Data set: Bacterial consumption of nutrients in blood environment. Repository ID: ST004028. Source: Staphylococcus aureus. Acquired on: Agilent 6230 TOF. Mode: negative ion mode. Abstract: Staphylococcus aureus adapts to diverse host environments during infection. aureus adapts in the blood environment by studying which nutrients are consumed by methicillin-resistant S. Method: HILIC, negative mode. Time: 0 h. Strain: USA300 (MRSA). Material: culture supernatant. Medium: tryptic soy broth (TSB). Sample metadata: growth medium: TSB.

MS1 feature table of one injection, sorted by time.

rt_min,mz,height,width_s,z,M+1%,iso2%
3.13,703.916,8.0e3,19,-,-,-
3.13,565.222,8.0e3,15,-,-,-
3.13,264.064,7.9e3,10,-,-,-
3.13,526.139,6.7e3,7,-,-,-
3.14,381.115,3.1e4,24,-,-,-
3.14,345.044,2.1e4,15,-,-,-
3.14,464.000,1.8e4,20,-,-,-
3.14,473.157,1.7e4,10,-,-,-
3.14,401.999,1.3e4,21,-,-,-
3.14,303.085,1.3e4,38,-,-,-
3.14,518.198,1.3e4,18,-,-,-
3.14,328.130,7.9e3,4,-,-,-
3.14,720.320,6.4e3,7,-,-,-
3.16,313.112,1.1e4,25,-,-,-
3.16,472.169,8.9e3,41,-,-,-
3.16,380.109,8.0e3,5,-,-,-
3.16,418.133,7.8e3,12,-,-,-
3.16,248.037,6.3e3,9,-,-,-
3.16,506.165,6.3e3,9,-,-,-
3.18,350.098,2.3e4,16,-,-,-
3.18,386.080,1.9e4,9,-,-,-
3.18,521.956,8.4e3,21,-,-,-
3.18,232.940,7.5e3,30,-,-,-
3.18,290.090,7.1e3,15,-,-,-
3.18,187.004,6.8e3,9,-,-,-
3.19,327.130,4.3e4,49,-,-,-
3.19,521.208,3.0e4,16,1,34,-
3.19,195.049,2.5e4,31,-,-,-
3.19,407.164,2.1e4,14,-,-,-
3.19,343.127,1.6e4,18,-,-,-
3.19,619.193,1.3e4,17,-,-,-
3.19,301.138,1.3e4,21,-,-,-
3.19,567.185,1.2e4,33,-,-,-
3.19,535.253,1.1e4,6,-,-,-
3.19,502.174,9.9e3,26,-,-,-
3.19,828.231,9.3e3,27,-,-,-
3.19,382.122,8.9e3,6,-,-,-
3.19,451.128,8.4e3,11,-,-,-
3.19,181.022,8.4e3,67,-,-,-
3.19,252.906,8.2e3,34,-,-,-
3.19,520.124,8.1e3,15,-,-,-
3.19,906.457,8.1e3,18,-,-,-
3.19,588.249,7.8e3,14,-,-,-
3.19,178.025,7.7e3,10,-,-,-
3.19,274.885,7.0e3,34,-,-,-
3.19,156.924,6.6e3,26,-,-,-
3.19,223.045,6.2e3,15,-,-,-
3.21,153.867,1.4e4,31,-,-,-
3.21,273.055,1.3e4,23,-,-,-
3.21,505.184,1.2e4,15,-,-,-
3.21,164.956,1.2e4,53,-,-,-
3.21,175.982,1.2e4,43,-,-,-
3.21,571.496,1.1e4,21,1,47,-
3.21,594.162,1.1e4,17,-,-,-
3.21,427.088,8.9e3,10,-,-,-
3.21,275.067,7.9e3,18,-,-,-
3.21,609.235,6.5e3,8,-,-,-
3.21,909.466,6.4e3,27,-,-,-
3.23,458.158,1.2e4,18,-,-,-
3.23,417.108,1.1e4,7,-,-,-
3.23,512.111,1.1e4,22,-,-,-
3.23,448.160,1.0e4,10,-,-,-
3.23,835.320,9.7e3,26,1,49,-
3.23,155.864,8.9e3,32,-,-,-
3.23,499.199,8.1e3,15,-,-,-
3.23,403.135,7.7e3,7,-,-,-
3.23,465.119,7.3e3,7,-,-,-
3.24,348.167,3.7e4,21,-,-,-
3.24,287.122,2.0e4,26,-,-,-
3.24,409.212,1.6e4,16,-,-,-
3.24,315.111,1.3e4,10,-,-,-
3.24,412.107,1.3e4,4,-,-,-
3.24,133.011,1.2e4,11,-,-,-
3.24,720.328,8.8e3,9,-,-,-
3.24,428.157,8.5e3,16,-,-,-
3.24,138.888,8.1e3,40,-,-,-
3.24,397.106,7.8e3,9,-,-,-
3.24,394.147,7.6e3,27,-,-,-
3.24,374.133,7.3e3,11,-,-,-
3.24,297.143,7.1e3,20,-,-,-
3.24,283.085,7.1e3,12,-,-,-
3.24,303.149,6.4e3,21,-,-,-
3.24,452.170,6.3e3,7,-,-,-
3.26,226.039,3.4e4,13,-,-,-
3.26,234.988,2.5e4,97,-,-,-
3.26,409.123,2.0e4,13,-,-,-
3.26,140.931,1.7e4,49,-,-,-
3.26,273.137,1.3e4,26,-,-,-
3.26,229.042,1.2e4,9,-,-,-
3.26,165.026,9.9e3,33,-,-,-
3.26,333.095,8.9e3,15,-,-,-
3.26,480.158,8.8e3,10,-,-,-
3.26,918.445,8.5e3,11,1,52,-
3.26,450.155,8.4e3,16,-,-,-
3.26,230.157,8.0e3,12,-,-,-
3.26,368.133,6.5e3,7,-,-,-
3.26,398.153,6.3e3,10,-,-,-
3.28,849.339,1.8e4,16,1,55,-
3.28,292.143,1.8e4,7,-,-,-
3.28,512.197,1.6e4,9,-,-,-
3.28,391.127,1.5e4,19,-,-,-
3.28,289.075,1.5e4,23,-,-,-
3.28,335.082,1.1e4,5,-,-,-
3.28,469.202,1.0e4,21,-,-,-
3.28,331.141,9.5e3,25,-,-,-
3.28,263.076,9.0e3,11,-,-,-
3.28,444.164,7.8e3,12,-,-,-
3.28,300.038,6.5e3,12,-,-,-
3.28,171.063,6.4e3,20,-,-,-
3.29,349.092,5.7e4,21,-,-,-
3.29,351.088,2.7e4,25,-,-,-
3.29,496.177,2.5e4,16,-,-,-
3.29,422.147,2.1e4,15,-,-,-
3.29,289.071,2.0e4,11,-,-,-
3.29,373.126,1.9e4,16,-,-,-
3.29,390.127,1.8e4,18,-,-,-
3.29,371.121,1.7e4,13,-,-,-
3.29,273.105,1.6e4,16,-,-,-
3.29,584.166,1.4e4,17,-,-,-
3.29,1060.567,1.3e4,22,1,64,-
3.29,260.088,1.3e4,21,-,-,-
3.29,543.223,1.1e4,23,1,53,-
3.29,330.117,1.1e4,11,-,-,-
3.29,595.215,9.9e3,21,-,-,-
3.29,247.054,9.6e3,17,-,-,-
3.29,408.174,9.0e3,24,-,-,-
3.29,360.122,8.9e3,13,-,-,-
3.29,403.128,8.5e3,13,-,-,-
3.29,465.126,8.3e3,14,-,-,-
3.29,488.183,8.0e3,16,-,-,-
3.29,423.156,7.7e3,7,-,-,-
3.29,471.274,7.2e3,11,-,-,-
3.29,354.125,7.1e3,10,-,-,-
3.29,443.175,7.1e3,15,-,-,-
3.29,599.526,6.3e3,14,-,-,-
3.29,969.294,6.3e3,11,-,-,-
3.31,751.362,3.4e4,15,1,42,15
3.31,393.118,2.6e4,20,-,-,-
3.31,312.060,1.9e4,8,-,-,-
3.31,510.175,1.6e4,11,-,-,-
3.31,252.057,1.6e4,11,-,-,-
3.31,420.161,1.6e4,8,-,-,-
3.31,124.954,1.3e4,51,-,-,-
3.31,102.956,1.0e4,30,-,-,-
3.31,489.255,9.8e3,8,-,-,-
3.31,357.115,9.2e3,14,-,-,-
3.31,318.102,8.2e3,23,-,-,-
3.31,312.187,7.7e3,32,-,-,-
3.31,519.197,7.5e3,20,-,-,-
3.31,652.301,7.0e3,10,-,-,-
3.31,283.081,6.8e3,10,-,-,-
3.33,317.103,1.2e4,18,-,-,-
3.33,383.116,1.1e4,7,-,-,-
3.33,266.074,1.0e4,8,-,-,-
3.33,1021.619,8.4e3,10,-,-,-
3.33,421.157,7.1e3,11,-,-,-
3.33,268.130,6.9e3,22,-,-,-
3.33,438.161,6.8e3,13,-,-,-
3.34,367.132,2.9e4,14,1,26,-
3.34,264.074,2.7e4,9,-,-,-
3.34,341.109,2.2e4,40,-,-,-
3.34,369.139,1.8e4,14,-,-,-
3.34,442.162,1.7e4,26,-,-,-
3.34,679.003,1.5e4,9,-,-,-
3.34,603.239,1.3e4,18,-,-,-
3.34,261.066,1.2e4,8,-,-,-
3.34,414.166,8.7e3,13,-,-,-
3.34,388.199,8.3e3,5,-,-,-
3.34,776.981,8.1e3,7,-,-,-
3.34,413.163,7.9e3,13,-,-,-
3.34,623.204,7.8e3,20,-,-,-
3.34,599.237,7.3e3,8,-,-,-
3.34,798.965,6.6e3,4,-,-,-
3.36,486.183,4.0e4,15,1,32,-
3.36,657.020,2.2e4,12,-,-,-
3.36,568.158,1.7e4,13,-,-,-
3.36,416.144,1.3e4,14,-,-,-
3.36,326.073,9.0e3,6,-,-,-
3.36,553.234,7.8e3,8,-,-,-
3.36,466.144,7.7e3,8,-,-,-
3.38,415.149,2.8e4,10,-,-,-
3.38,573.252,1.5e4,26,1,42,-
3.38,617.003,1.1e4,11,-,-,-
3.38,806.110,7.6e3,13,-,-,-
3.39,497.043,3.6e4,28,-,-,-
3.39,559.044,3.4e4,17,1,18,-
3.39,437.053,1.4e4,14,-,-,-
3.39,688.337,1.4e4,12,-,-,-
3.39,1021.125,1.3e4,10,1,64,-
3.39,499.043,1.3e4,30,-,-,-
3.39,538.148,1.2e4,19,-,-,-
3.39,730.259,1.1e4,24,1,52,-
3.39,477.155,1.1e4,9,-,-,-
3.39,700.290,1.1e4,9,-,-,-
3.39,513.120,9.6e3,18,-,-,-
3.39,611.242,9.2e3,36,-,-,-
3.39,667.298,9.2e3,29,1,61,-
3.39,669.250,8.7e3,13,-,-,-
3.39,575.061,7.5e3,24,-,-,-
3.39,614.270,7.3e3,35,-,-,-
3.39,755.282,6.4e3,18,-,-,-
3.41,686.157,5.5e4,18,1,29,10
3.41,385.137,3.0e4,14,1,28,-
3.41,507.075,3.0e4,18,1,20,-
3.41,625.204,2.3e4,9,-,-,-
3.41,537.161,1.9e4,21,-,-,-
3.41,654.303,1.1e4,28,-,-,-
3.41,521.180,1.1e4,7,-,-,-
3.41,695.264,1.1e4,17,-,-,-
3.41,653.286,1.1e4,26,-,-,-
3.41,671.229,1.0e4,23,-,-,-
3.41,923.140,9.9e3,20,-,-,-
3.41,665.147,9.8e3,25,-,-,-
3.41,714.331,9.4e3,22,-,-,-
3.41,660.230,9.3e3,35,-,-,-
3.41,606.177,7.0e3,15,-,-,-
3.41,401.138,6.8e3,13,-,-,-
3.41,375.073,6.5e3,9,-,-,-
3.43,709.253,1.6e4,15,1,40,-
3.43,581.210,8.0e3,6,-,-,-
3.43,551.153,7.1e3,11,-,-,-
3.43,863.145,6.3e3,17,-,-,-
3.44,901.159,5.2e4,18,1,29,-
3.44,691.276,2.8e4,10,1,39,21
3.44,707.274,1.1e4,14,-,-,-
3.44,617.236,9.5e3,22,-,-,-
3.46,656.308,8.5e3,8,-,-,-
3.48,480.091,8.7e3,17,-,-,-
3.48,819.377,7.6e3,15,-,-,-
3.49,844.428,1.3e4,13,1,64,-
3.49,431.136,7.7e3,6,-,-,-
3.49,681.207,7.1e3,11,-,-,-
3.49,903.167,6.5e3,18,-,-,-
3.51,841.159,1.9e4,20,1,32,-
3.51,819.199,1.1e4,15,-,-,-
3.51,582.101,1.0e4,20,-,-,-
3.51,214.081,9.5e3,26,-,-,-
3.51,1028.273,8.0e3,16,1,52,-
3.51,487.036,7.2e3,14,-,-,-
3.51,1145.798,6.9e3,12,-,-,-
3.53,803.182,2.3e4,17,1,31,-
3.54,1145.298,3.1e4,13,1,52,21
3.54,545.200,8.5e3,28,-,-,-
3.54,739.279,8.3e3,13,-,-,-
3.54,871.172,7.2e3,18,-,-,-
3.54,1134.306,6.7e3,11,2,92,-
3.56,741.183,4.8e4,15,1,32,42
3.56,839.159,4.6e4,19,1,30,-
3.56,779.157,3.8e4,18,1,31,-
3.56,571.269,3.7e4,26,-,-,-
3.56,832.391,1.9e4,23,1,39,-
3.56,479.090,1.9e4,17,-,-,-
3.56,778.163,1.6e4,19,-,-,-
3.56,809.170,1.1e4,18,1,34,46
3.56,477.011,1.1e4,18,-,-,-
3.56,987.336,1.0e4,30,-,-,-
3.58,787.189,1.3e4,15,1,38,46
3.59,515.059,6.3e3,23,-,-,-
3.61,777.159,5.5e4,17,-,-,-
3.61,831.386,4.2e4,24,-,-,-
3.61,523.089,2.3e4,23,-,-,-
3.61,459.044,2.2e4,24,1,27,-
3.61,650.217,8.7e3,22,-,-,-
3.61,676.284,6.4e3,20,-,-,-
3.63,445.072,5.5e4,23,1,18,36
3.63,603.172,2.0e4,9,-,-,-
3.63,748.300,1.7e4,12,1,45,-
3.63,572.272,1.2e4,28,-,-,-
3.64,507.078,2.4e4,10,-,-,-
3.64,513.060,1.6e4,25,-,-,-
3.64,861.141,1.1e4,23,-,-,-
3.64,762.313,8.2e3,11,-,-,-
3.64,837.117,6.6e3,16,-,-,-
3.64,631.250,6.3e3,14,-,-,-
3.66,601.241,4.4e4,19,1,32,-
3.66,579.207,3.9e4,29,-,-,-
3.66,435.043,3.0e4,27,1,17,69
3.66,716.322,2.5e4,26,1,43,-
3.66,670.329,1.4e4,22,-,-,-
3.66,620.240,1.4e4,15,-,-,-
3.66,441.034,1.3e4,8,-,-,-
3.66,656.319,9.6e3,14,-,-,-
3.66,711.259,8.5e3,25,1,59,-
3.66,636.258,7.9e3,19,-,-,-
3.68,615.259,1.0e4,21,-,-,-
3.68,565.031,7.0e3,27,-,-,-
3.69,555.002,1.1e4,11,-,-,-
3.69,503.032,8.6e3,26,-,-,-
3.71,330.114,3.9e4,9,-,-,-
3.71,865.367,3.6e4,12,1,54,21
3.71,823.553,3.2e4,12,1,53,16
3.71,314.101,2.7e4,10,-,-,-
3.71,355.134,2.2e4,10,-,-,-
3.71,316.106,1.1e4,7,-,-,-
3.71,537.264,9.9e3,11,-,-,-
3.71,706.297,9.1e3,18,-,-,-
3.71,589.223,9.0e3,46,-,-,-
3.71,985.326,8.5e3,10,-,-,-
3.71,923.324,8.5e3,13,-,-,-
3.73,456.172,2.2e4,12,-,-,-
3.73,278.125,8.6e3,9,-,-,-
3.73,816.344,6.7e3,19,-,-,-
3.74,442.160,2.8e4,11,-,-,-
3.74,420.195,1.8e4,12,-,-,-
3.74,365.089,1.2e4,15,-,-,-
3.74,705.293,1.1e4,13,-,-,-
3.74,443.174,9.8e3,7,-,-,-
3.74,599.248,6.8e3,10,-,-,-
3.76,261.054,5.1e4,17,-,-,-
3.76,406.176,3.7e4,9,-,-,-
3.76,89.024,3.4e4,73,-,-,-
3.76,263.056,3.4e4,11,-,-,-
3.76,401.152,2.7e4,12,-,-,-
3.76,308.098,2.5e4,17,-,-,-
3.76,450.211,1.4e4,11,-,-,-
3.76,311.081,1.3e4,5,-,-,-
3.76,133.012,1.1e4,59,-,-,-
3.76,331.145,1.1e4,5,-,-,-
3.76,375.187,8.9e3,12,-,-,-
3.76,787.387,8.7e3,11,-,-,-
3.76,462.213,8.0e3,4,-,-,-
3.76,488.208,7.2e3,4,-,-,-
3.76,264.056,7.0e3,11,-,-,-
3.78,621.231,3.8e4,25,1,34,-
3.78,309.093,2.8e4,9,-,-,-
3.78,363.174,2.6e4,9,-,-,-
3.78,137.890,2.0e4,40,-,-,-
3.78,815.343,1.3e4,25,-,-,-
3.78,290.078,9.7e3,9,-,-,-
3.78,541.245,8.6e3,5,-,-,-
3.78,138.889,7.1e3,33,-,-,-
3.78,543.228,6.4e3,21,-,-,-
3.79,351.092,1.5e4,34,-,-,-
3.79,310.101,1.1e4,12,-,-,-
3.79,713.369,1.0e4,17,-,-,-
3.79,485.224,1.0e4,9,-,-,-
3.79,153.867,8.4e3,18,-,-,-
3.79,473.235,7.7e3,9,-,-,-
3.79,321.095,7.5e3,11,-,-,-
3.79,547.249,6.8e3,24,-,-,-
3.79,779.329,6.7e3,19,-,-,-
3.79,155.864,6.3e3,11,-,-,-
3.79,465.210,6.3e3,8,-,-,-
3.81,348.168,4.8e4,25,-,-,-
3.81,342.165,3.9e4,26,-,-,-
3.81,612.263,3.4e4,28,1,42,-
3.81,424.181,2.3e4,30,-,-,-
3.81,426.176,1.8e4,60,-,-,-
3.81,155.010,1.8e4,47,-,-,-
3.81,226.037,1.7e4,11,-,-,-
3.81,455.244,1.5e4,12,-,-,-
3.81,369.130,1.4e4,12,-,-,-
3.81,319.087,1.4e4,13,-,-,-
3.81,335.073,1.2e4,24,-,-,-
3.81,482.188,1.1e4,17,-,-,-
3.81,407.173,1.1e4,13,-,-,-
3.81,538.340,1.1e4,4,-,-,-
3.81,484.203,7.9e3,28,-,-,-
3.81,326.119,7.5e3,9,-,-,-
3.81,452.166,6.6e3,6,-,-,-
3.81,630.276,6.6e3,24,-,-,-
3.81,767.364,6.3e3,22,-,-,-
3.83,140.985,1.7e4,73,-,-,-
3.83,533.218,1.6e4,19,-,-,-
3.83,448.224,1.4e4,8,-,-,-
3.83,273.129,1.3e4,7,-,-,-
3.83,339.129,1.3e4,7,-,-,-
3.83,587.258,1.3e4,5,-,-,-
3.83,487.209,1.2e4,17,-,-,-
3.83,513.231,1.0e4,9,-,-,-
3.83,303.146,9.0e3,9,-,-,-
3.83,271.125,8.7e3,13,-,-,-
3.83,321.101,7.7e3,9,-,-,-
3.83,204.971,7.7e3,48,-,-,-
3.83,459.200,7.1e3,9,-,-,-
3.83,472.215,6.7e3,8,-,-,-
3.84,817.444,1.9e4,16,1,59,-
3.84,154.927,1.5e4,29,-,-,-
3.84,598.515,1.2e4,40,-,-,-
3.84,701.167,1.1e4,19,-,-,-
3.84,252.032,9.4e3,12,-,-,-
3.84,432.179,9.3e3,32,-,-,-
3.84,535.216,8.8e3,9,-,-,-
3.86,225.009,4.8e4,15,-,-,-
3.86,380.098,4.1e4,14,-,-,-
3.86,581.210,3.8e4,21,1,30,48
3.86,415.215,3.4e4,16,-,-,-
3.86,559.293,1.4e4,13,-,-,-
3.86,574.320,1.4e4,6,-,-,-
3.86,652.296,1.4e4,23,-,-,-
3.86,337.148,1.1e4,8,-,-,-
3.86,328.217,8.9e3,10,-,-,-
3.86,763.172,8.4e3,17,-,-,-
3.86,157.009,8.1e3,38,-,-,-
3.86,609.272,7.8e3,9,-,-,-
3.86,216.927,6.7e3,12,-,-,-
3.86,503.236,6.6e3,17,-,-,-
3.86,626.271,6.3e3,11,-,-,-
3.88,359.080,2.8e4,13,-,-,-
3.88,643.213,2.2e4,20,-,-,-
